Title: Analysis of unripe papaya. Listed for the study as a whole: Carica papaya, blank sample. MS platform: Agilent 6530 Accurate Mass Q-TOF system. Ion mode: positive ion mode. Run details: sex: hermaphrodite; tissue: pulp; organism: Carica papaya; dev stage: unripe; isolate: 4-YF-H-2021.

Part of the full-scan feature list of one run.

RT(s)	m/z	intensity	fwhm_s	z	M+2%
116	76.040	1.7e3	6	-	-
116	175.070	1.3e3	4	-	-
116	172.059	2.6e3	7	-	-
116	132.059	2.4e3	5	-	-
116	245.110	2.1e3	6	-	-
116	214.071	1.6e3	6	-	-
116	152.034	2.2e3	6	-	-
116	126.055	2.1e3	4	-	-
116	152.065	1.6e3	4	-	-
116	143.018	1.5e3	5	-	-
116	143.060	1.4e3	2	-	-
116	190.070	3.7e3	6	-	-
116	481.081	3.1e3	6	1	27
116	293.118	2.9e3	3	-	-
116	415.055	2.7e3	5	1	22
117	226.078	2.4e3	4	-	-
117	215.098	2.1e3	8	-	-
117	196.061	1.8e3	7	-	-
117	114.054	1.6e3	5	-	-
117	191.061	1.4e3	2	-	-
117	179.080	1.2e3	4	-	-
117	365.201	2.4e3	1	-	-
117	146.076	2.2e3	3	-	-
117	165.065	1.9e3	12	-	-
117	290.575	1.9e3	5	-	-
117	142.048	1.9e3	7	-	-
117	182.043	1.3e3	4	-	-
117	529.093	1.3e3	2	-	-
117	166.054	3.1e3	6	-	-
117	595.115	1.8e3	2	-	-
117	249.237	1.4e3	1	-	-
117	270.116	1.3e3	2	-	-
117	183.550	1.3e3	7	-	-
117	167.080	1.2e3	4	-	-
117	102.055	3.1e3	7	-	-
117	497.142	2.9e3	4	-	-
117	161.068	2.5e3	5	-	-
117	222.089	2.4e3	3	-	-
117	213.084	2.2e3	5	-	-
117	90.055	1.5e3	6	-	-
